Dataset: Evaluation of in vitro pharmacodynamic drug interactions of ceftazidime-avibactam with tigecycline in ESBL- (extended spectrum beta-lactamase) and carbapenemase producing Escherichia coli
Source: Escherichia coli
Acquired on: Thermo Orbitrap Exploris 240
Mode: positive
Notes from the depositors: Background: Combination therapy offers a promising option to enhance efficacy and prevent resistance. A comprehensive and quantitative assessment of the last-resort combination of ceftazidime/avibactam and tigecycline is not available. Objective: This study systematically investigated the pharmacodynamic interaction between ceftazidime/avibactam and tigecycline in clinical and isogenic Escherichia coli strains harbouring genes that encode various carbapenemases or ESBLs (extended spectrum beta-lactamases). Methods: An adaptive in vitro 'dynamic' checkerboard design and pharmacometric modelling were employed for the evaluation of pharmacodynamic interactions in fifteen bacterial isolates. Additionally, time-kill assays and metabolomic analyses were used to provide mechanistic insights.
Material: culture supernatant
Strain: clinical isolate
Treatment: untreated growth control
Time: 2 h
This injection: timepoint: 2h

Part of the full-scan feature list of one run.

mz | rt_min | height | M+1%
459.2597 | 3.64 | 3.1e6 | 34
72.0794 | 3.64 | 2.8e6 | -
233.1741 | 3.64 | 2.8e6 | -
566.3540 | 3.64 | 2.5e6 | 33
564.3383 | 3.64 | 1.7e6 | -
354.1786 | 3.64 | 1.6e6 | 19
219.1490 | 3.64 | 1.5e6 | -
358.1734 | 3.64 | 9.7e5 | -
629.4222 | 3.64 | 8.4e5 | -
585.4074 | 3.64 | 7.5e5 | -
570.3026 | 3.64 | 6.7e5 | 39
186.1680 | 3.64 | 6.4e5 | -
673.3883 | 3.64 | 4.9e5 | -
231.1234 | 3.65 | 1.1e6 | -
272.1985 | 3.65 | 9.2e5 | -
577.3699 | 3.65 | 5.4e5 | -
598.3225 | 3.65 | 4.9e5 | -
338.2045 | 3.67 | 2.3e6 | -
482.2965 | 3.67 | 1.3e6 | 25
298.1297 | 3.67 | 9.6e5 | -
106.0497 | 3.67 | 5.2e5 | -
238.1375 | 3.68 | 1.6e6 | -
374.1473 | 3.68 | 6.3e5 | -
565.3415 | 3.68 | 6.1e5 | -
562.3801 | 3.68 | 5.6e5 | -
271.1892 | 3.70 | 3.2e6 | 13
73.0840 | 3.70 | 9.1e5 | -
760.4700 | 3.70 | 5.8e5 | -
232.1671 | 3.71 | 4.6e6 | 12
234.1775 | 3.71 | 6.8e5 | -
185.1646 | 3.73 | 3.9e6 | -
87.0996 | 3.73 | 9.1e5 | -
236.1158 | 3.73 | 8.9e5 | -
231.1763 | 3.75 | 5.5e6 | -
231.1775 | 3.75 | 4.6e6 | -
270.1998 | 3.75 | 1.9e6 | -
270.2016 | 3.75 | 1.5e6 | -
231.1562 | 3.75 | 8.7e5 | -
231.1845 | 3.75 | 7.6e5 | -
69.0697 | 3.75 | 7.2e5 | -
491.2858 | 3.76 | 6.5e6 | 28
112.0867 | 3.76 | 3.1e6 | -
231.2185 | 3.76 | 1.1e6 | -
279.1333 | 3.76 | 9.1e5 | -
556.3331 | 3.76 | 6.0e5 | -
522.3365 | 3.76 | 5.2e5 | -
461.3328 | 3.76 | 5.0e5 | -
461.2423 | 3.78 | 3.7e6 | 24
723.3909 | 3.78 | 1.3e6 | 36
342.2495 | 3.78 | 1.1e6 | -
639.4187 | 3.78 | 1.1e6 | 22
272.1994 | 3.78 | 1.1e6 | -
548.3645 | 3.78 | 7.1e5 | -
253.1520 | 3.78 | 4.9e5 | -
493.2287 | 3.79 | 1.9e6 | 29
87.0996 | 3.79 | 1.4e6 | -
86.0947 | 3.79 | 9.9e5 | -
386.2475 | 3.79 | 7.4e5 | -
120.0806 | 3.81 | 1.4e6 | -
200.1279 | 3.82 | 7.8e5 | -
385.2441 | 3.84 | 3.5e6 | -
259.1285 | 3.84 | 6.3e5 | -
513.2675 | 3.84 | 5.7e5 | -
560.3283 | 3.84 | 4.9e5 | -
303.1910 | 3.84 | 4.8e5 | -
131.1176 | 3.85 | 1.4e6 | -
228.4185 | 3.85 | 5.4e5 | -
221.0919 | 3.87 | 3.6e6 | 15
627.4063 | 3.87 | 1.5e6 | 40
352.1630 | 3.87 | 6.2e5 | -
69.0697 | 3.87 | 6.1e5 | -
426.2019 | 3.89 | 1.7e6 | -
271.1762 | 3.90 | 9.8e5 | -
385.2803 | 3.90 | 4.9e5 | -
542.3540 | 3.92 | 1.3e6 | 30
196.0966 | 3.92 | 5.2e5 | -
160.1330 | 3.93 | 2.5e6 | 14
131.1177 | 3.93 | 1.9e6 | -
221.1032 | 3.93 | 7.7e5 | -
380.2176 | 3.95 | 5.8e5 | -
639.4056 | 3.95 | 5.1e5 | 41
270.1836 | 3.96 | 6.4e5 | -
779.5121 | 3.98 | 8.8e5 | -
442.2655 | 4.01 | 1.6e6 | -
160.1330 | 4.02 | 2.4e6 | -
427.2055 | 4.04 | 5.5e5 | -
104.1068 | 4.05 | 3.5e6 | -
548.2838 | 4.05 | 1.4e6 | 36
348.1949 | 4.05 | 1.2e6 | 19
335.1710 | 4.05 | 6.2e5 | -
835.5268 | 4.05 | 5.0e5 | 56
120.0806 | 4.07 | 3.2e6 | -
738.4745 | 4.07 | 3.0e6 | 38
295.1760 | 4.07 | 2.5e6 | -
576.3413 | 4.07 | 1.3e6 | 36
454.2655 | 4.07 | 1.1e6 | -
429.2703 | 4.07 | 6.0e5 | -
512.3345 | 4.12 | 6.1e5 | -
84.0806 | 4.12 | 5.4e5 | -
327.2103 | 4.13 | 3.3e6 | -
339.1658 | 4.13 | 3.0e6 | 18
532.3097 | 4.13 | 1.6e6 | 26
285.1207 | 4.13 | 5.2e5 | -
127.1228 | 4.13 | 5.0e5 | -
751.5060 | 4.15 | 1.8e6 | 46
392.1927 | 4.15 | 8.9e5 | -
570.3487 | 4.15 | 6.2e5 | -
226.1630 | 4.16 | 5.4e5 | -
273.1553 | 4.16 | 5.1e5 | -
346.1790 | 4.16 | 5.0e5 | -
120.0806 | 4.18 | 4.8e6 | -
229.2009 | 4.18 | 1.8e6 | -
431.2289 | 4.18 | 6.0e5 | -
266.1514 | 4.18 | 5.1e5 | -
554.3538 | 4.21 | 5.5e5 | -
244.1924 | 4.21 | 5.2e5 | -
635.4115 | 4.23 | 4.4e6 | -
229.1081 | 4.23 | 2.3e6 | -
242.1778 | 4.23 | 6.9e5 | -
229.1411 | 4.24 | 1.4e6 | -
432.1890 | 4.24 | 1.3e6 | -
132.0979 | 4.24 | 6.3e5 | -
120.0806 | 4.26 | 5.2e6 | -
74.0711 | 4.26 | 3.9e6 | -
583.3914 | 4.26 | 1.6e6 | 39
231.1544 | 4.26 | 8.7e5 | -
229.1269 | 4.26 | 7.9e5 | -
348.1888 | 4.26 | 5.1e5 | -
229.1210 | 4.26 | 4.8e5 | -
636.4149 | 4.27 | 1.5e6 | 25
416.2152 | 4.27 | 1.1e6 | -
669.3954 | 4.27 | 9.7e5 | 33
467.2971 | 4.27 | 7.9e5 | -
612.3808 | 4.27 | 7.2e5 | -
267.1102 | 4.27 | 6.5e5 | -
251.1364 | 4.29 | 2.4e6 | 14
656.3644 | 4.29 | 1.0e6 | -
543.3600 | 4.29 | 8.6e5 | -
395.2366 | 4.30 | 3.9e6 | 16
457.3014 | 4.32 | 2.2e6 | -
587.3865 | 4.32 | 1.5e6 | -
71.0683 | 4.32 | 7.1e5 | -
229.1059 | 4.33 | 2.8e6 | 13
562.3257 | 4.35 | 7.6e5 | -
725.4429 | 4.35 | 5.8e5 | -
539.3178 | 4.38 | 6.2e6 | 32
229.2015 | 4.38 | 2.6e6 | -
229.1082 | 4.38 | 2.3e6 | -
229.1720 | 4.38 | 1.3e6 | -
228.4160 | 4.38 | 1.2e6 | -
229.1381 | 4.38 | 9.8e5 | -
607.3800 | 4.38 | 9.6e5 | -
229.1331 | 4.38 | 9.1e5 | -
578.3207 | 4.38 | 8.7e5 | -
561.2996 | 4.38 | 6.8e5 | -
183.1489 | 4.40 | 2.2e6 | -
742.4692 | 4.40 | 1.4e6 | 64
229.1682 | 4.40 | 1.3e6 | -
334.1792 | 4.40 | 1.1e6 | -
698.4432 | 4.41 | 1.8e6 | 60
516.3286 | 4.41 | 1.5e6 | -
229.1781 | 4.41 | 6.0e5 | -
181.0969 | 4.43 | 1.0e6 | -
242.1765 | 4.43 | 7.0e5 | -
346.2332 | 4.43 | 6.9e5 | -
229.1276 | 4.43 | 6.4e5 | -
229.1858 | 4.43 | 6.3e5 | -
229.1661 | 4.44 | 2.5e6 | 20
228.4180 | 4.44 | 1.2e6 | -
575.3575 | 4.44 | 5.6e5 | -
242.1939 | 4.46 | 9.3e5 | -
591.3521 | 4.46 | 6.8e5 | -
613.3541 | 4.46 | 5.3e5 | -
277.1542 | 4.46 | 5.0e5 | -
120.0653 | 4.47 | 2.0e6 | -
212.0739 | 4.47 | 1.7e6 | -
358.2079 | 4.47 | 1.7e6 | -
755.5008 | 4.47 | 1.5e6 | 36
536.3044 | 4.47 | 1.4e6 | -
552.2783 | 4.47 | 1.3e6 | -
243.1829 | 4.47 | 1.2e6 | -
559.3803 | 4.47 | 1.0e6 | -
714.4744 | 4.47 | 7.8e5 | 34
611.3748 | 4.47 | 5.5e5 | -
577.2734 | 4.47 | 5.3e5 | -
599.3385 | 4.47 | 5.0e5 | -
225.1597 | 4.49 | 4.5e6 | 14
711.4748 | 4.49 | 1.9e6 | 33
221.0918 | 4.49 | 1.2e6 | -
508.2523 | 4.49 | 1.0e6 | -
633.3956 | 4.49 | 5.7e5 | -
201.1232 | 4.50 | 4.5e6 | -
473.2962 | 4.50 | 4.0e6 | 25
417.2161 | 4.50 | 2.7e6 | 21
392.2175 | 4.50 | 2.1e6 | -
214.0861 | 4.50 | 1.9e6 | 23
620.3642 | 4.50 | 5.8e5 | -
188.0703 | 4.50 | 5.0e5 | -
492.2784 | 4.52 | 8.9e5 | -
701.4428 | 4.52 | 8.8e5 | 32
543.3854 | 4.52 | 5.2e5 | -
158.0962 | 4.54 | 1.7e6 | -
173.1282 | 4.55 | 4.2e6 | 12
663.4274 | 4.55 | 2.3e6 | 36
685.4093 | 4.55 | 8.7e5 | -
297.1263 | 4.55 | 6.0e5 | -
399.2710 | 4.55 | 5.0e5 | -
561.3679 | 4.57 | 5.2e6 | -
355.2030 | 4.57 | 6.1e5 | -
130.0972 | 4.58 | 9.5e5 | -
393.2209 | 4.58 | 6.0e5 | -
202.1265 | 4.58 | 4.8e5 | -
423.2597 | 4.60 | 3.5e6 | 25
287.1710 | 4.60 | 2.2e6 | 25
530.3539 | 4.60 | 1.8e6 | -
120.0653 | 4.60 | 1.4e6 | -
378.2019 | 4.60 | 5.4e5 | -
626.3746 | 4.61 | 2.3e6 | 32
136.0754 | 4.61 | 1.5e6 | -
167.0831 | 4.61 | 8.2e5 | -
296.1621 | 4.61 | 6.3e5 | -
278.1382 | 4.61 | 5.0e5 | -
103.0540 | 4.63 | 2.3e6 | -
433.2438 | 4.63 | 9.0e5 | -
317.1468 | 4.63 | 6.9e5 | -
666.3333 | 4.63 | 6.1e5 | -
311.1022 | 4.64 | 6.5e6 | 20
166.0812 | 4.64 | 2.0e6 | -
302.2070 | 4.64 | 1.8e6 | -
562.3702 | 4.64 | 9.6e5 | -
134.1173 | 4.64 | 5.9e5 | -
334.1395 | 4.64 | 5.0e5 | -
546.3489 | 4.66 | 2.4e6 | 32
136.0756 | 4.66 | 1.8e6 | -
557.2959 | 4.66 | 1.6e6 | 43
600.3228 | 4.66 | 1.0e6 | -
333.1206 | 4.66 | 9.9e5 | -
192.1018 | 4.66 | 8.3e5 | -
305.1603 | 4.66 | 7.0e5 | -
586.3071 | 4.66 | 6.1e5 | -
557.3648 | 4.66 | 5.7e5 | -
354.2131 | 4.66 | 5.7e5 | -
511.2867 | 4.66 | 5.3e5 | -
319.2052 | 4.66 | 5.2e5 | -
523.3119 | 4.68 | 2.8e6 | 35
564.3383 | 4.68 | 1.7e6 | 36
589.3222 | 4.68 | 1.4e6 | 34
132.0984 | 4.68 | 1.4e6 | -
207.0875 | 4.68 | 1.1e6 | -
566.2713 | 4.68 | 6.8e5 | -
187.1439 | 4.69 | 4.4e6 | -
103.0541 | 4.69 | 3.7e6 | -
297.1718 | 4.69 | 1.0e6 | -
104.0527 | 4.69 | 6.1e5 | -
370.1735 | 4.71 | 6.0e6 | -
354.1995 | 4.71 | 4.3e6 | -
542.3541 | 4.71 | 9.6e5 | -
452.2497 | 4.71 | 5.8e5 | -
166.0904 | 4.72 | 5.7e6 | -
166.0814 | 4.72 | 2.7e6 | -
288.1485 | 4.72 | 2.4e6 | 17
166.0917 | 4.72 | 2.2e6 | -
263.1254 | 4.72 | 1.9e6 | -
72.0806 | 4.72 | 1.9e6 | -
120.0653 | 4.72 | 1.7e6 | -
231.1614 | 4.72 | 1.1e6 | -
523.2391 | 4.72 | 9.4e5 | -
443.2495 | 4.72 | 9.1e5 | -
264.1358 | 4.74 | 3.8e6 | -
131.0490 | 4.74 | 3.6e6 | -
167.0833 | 4.74 | 2.0e6 | -
107.0490 | 4.74 | 1.4e6 | -
120.0835 | 4.74 | 1.1e6 | -
178.0861 | 4.74 | 1.1e6 | -
263.1224 | 4.74 | 1.1e6 | -
166.0562 | 4.74 | 1.0e6 | -
264.1324 | 4.74 | 6.1e5 | -
171.1029 | 4.74 | 4.9e5 | -
371.1769 | 4.75 | 9.4e5 | -
118.0650 | 4.75 | 8.2e5 | -
492.2891 | 4.75 | 7.3e5 | -
603.3131 | 4.75 | 5.3e5 | -
126.1007 | 4.77 | 3.1e6 | -
263.0792 | 4.77 | 1.7e6 | -
263.1588 | 4.77 | 8.5e5 | -
554.3177 | 4.77 | 5.3e5 | -
264.1360 | 4.78 | 6.1e6 | -
285.1206 | 4.78 | 3.9e6 | 15
314.2071 | 4.78 | 2.7e6 | 15
355.2336 | 4.78 | 9.2e5 | -
149.0595 | 4.80 | 6.4e6 | 14
301.0946 | 4.80 | 4.5e6 | 15
103.0541 | 4.80 | 4.3e6 | 10
525.2702 | 4.80 | 4.1e6 | -
166.0814 | 4.80 | 4.0e6 | -
491.2859 | 4.80 | 3.2e6 | -
537.2548 | 4.80 | 2.7e6 | 27
65.7851 | 4.80 | 2.2e6 | -
576.3383 | 4.80 | 2.0e6 | 38
509.2385 | 4.80 | 1.0e6 | -
481.2652 | 4.80 | 9.8e5 | -
65.7845 | 4.80 | 7.5e5 | -
620.2917 | 4.80 | 4.8e5 | -
516.3387 | 4.81 | 1.9e6 | -
190.0861 | 4.81 | 1.6e6 | -
121.0777 | 4.81 | 8.9e5 | -
468.2811 | 4.81 | 7.0e5 | -
547.2521 | 4.81 | 6.7e5 | -
636.3593 | 4.81 | 6.3e5 | -
120.0985 | 4.81 | 4.8e5 | -
305.1736 | 4.83 | 2.8e6 | 16
263.1531 | 4.83 | 1.8e6 | -
263.1188 | 4.83 | 1.2e6 | -
612.3052 | 4.83 | 8.9e5 | -
166.0579 | 4.83 | 8.9e5 | -
166.0939 | 4.83 | 8.8e5 | -
166.0751 | 4.83 | 6.1e5 | -
581.3366 | 4.83 | 5.0e5 | -
132.0524 | 4.83 | 5.0e5 | -
247.1075 | 4.84 | 4.8e6 | 19
304.1668 | 4.84 | 1.2e6 | -
269.0893 | 4.84 | 5.0e5 | -
610.3549 | 4.86 | 3.1e6 | 34
245.1282 | 4.86 | 7.6e5 | -
157.0970 | 4.86 | 5.4e5 | -
550.3228 | 4.87 | 5.2e6 | -
132.0983 | 4.87 | 4.3e6 | -
214.0861 | 4.87 | 1.6e6 | -
158.0963 | 4.87 | 1.4e6 | -
526.2736 | 4.87 | 1.3e6 | -
132.0803 | 4.87 | 1.1e6 | -
634.3072 | 4.87 | 9.1e5 | -
648.3105 | 4.87 | 8.4e5 | -
471.2917 | 4.87 | 7.8e5 | -
267.1103 | 4.87 | 7.1e5 | -
217.1333 | 4.87 | 5.9e5 | -
510.2418 | 4.87 | 5.9e5 | -
632.3370 | 4.87 | 5.8e5 | -
613.3080 | 4.87 | 5.2e5 | -
228.4167 | 4.89 | 1.5e6 | -
270.1811 | 4.89 | 6.2e5 | -
352.1630 | 4.89 | 5.9e5 | -
132.1217 | 4.91 | 1.4e6 | -
517.3419 | 4.91 | 5.9e5 | -
326.1473 | 4.92 | 2.6e6 | 17
551.3263 | 4.92 | 1.6e6 | -
540.2896 | 4.92 | 6.8e5 | -
556.2634 | 4.92 | 6.7e5 | -
69.0697 | 4.92 | 6.7e5 | -
346.2334 | 4.92 | 6.4e5 | -
670.3434 | 4.92 | 5.7e5 | -
489.2548 | 4.92 | 4.8e5 | -
408.2127 | 4.94 | 2.6e6 | 26
372.1763 | 4.94 | 1.6e6 | -
289.1949 | 4.94 | 8.1e5 | -
257.1739 | 4.95 | 3.9e6 | 12
197.1283 | 4.95 | 1.9e6 | -
291.1335 | 4.95 | 1.4e6 | -
310.1734 | 4.95 | 1.2e6 | -
440.2136 | 4.95 | 9.6e5 | -
335.1790 | 4.95 | 5.6e5 | -
64.0445 | 4.95 | 5.3e5 | -
92.1101 | 4.97 | 3.4e6 | -
504.2741 | 4.97 | 6.8e5 | -
373.2554 | 4.97 | 6.1e5 | -
288.1915 | 4.98 | 3.8e6 | -
256.1869 | 4.98 | 1.4e6 | -
598.3226 | 4.98 | 1.2e6 | -
171.1126 | 4.98 | 1.1e6 | -
626.3978 | 4.98 | 1.1e6 | -
228.4186 | 4.98 | 9.4e5 | -
447.2023 | 4.98 | 6.1e5 | -
557.2961 | 4.98 | 6.0e5 | -
515.3545 | 4.98 | 5.0e5 | -
408.1872 | 4.98 | 4.8e5 | -
132.1051 | 5.00 | 5.6e6 | -
334.1757 | 5.00 | 2.1e6 | -
132.1080 | 5.00 | 1.3e6 | -
256.1650 | 5.00 | 9.3e5 | -
371.2649 | 5.00 | 8.9e5 | -
388.1300 | 5.00 | 8.6e5 | -
563.3541 | 5.00 | 7.5e5 | -
145.1334 | 5.00 | 7.4e5 | -
380.2177 | 5.01 | 3.3e6 | 23
503.2706 | 5.01 | 3.1e6 | -
254.1518 | 5.01 | 2.7e6 | -
254.1680 | 5.01 | 2.6e6 | -
132.1070 | 5.01 | 2.5e6 | -
492.2124 | 5.01 | 2.3e6 | 31
336.1915 | 5.01 | 2.1e6 | 25
591.2804 | 5.01 | 1.5e6 | 32
230.1862 | 5.01 | 1.0e6 | -
132.1130 | 5.01 | 1.0e6 | -
132.0912 | 5.01 | 9.9e5 | -
367.1051 | 5.01 | 9.7e5 | -
143.1177 | 5.01 | 9.4e5 | -
254.1766 | 5.01 | 8.7e5 | -
599.3753 | 5.01 | 7.9e5 | -
378.2020 | 5.01 | 7.6e5 | -
418.1737 | 5.01 | 7.3e5 | -
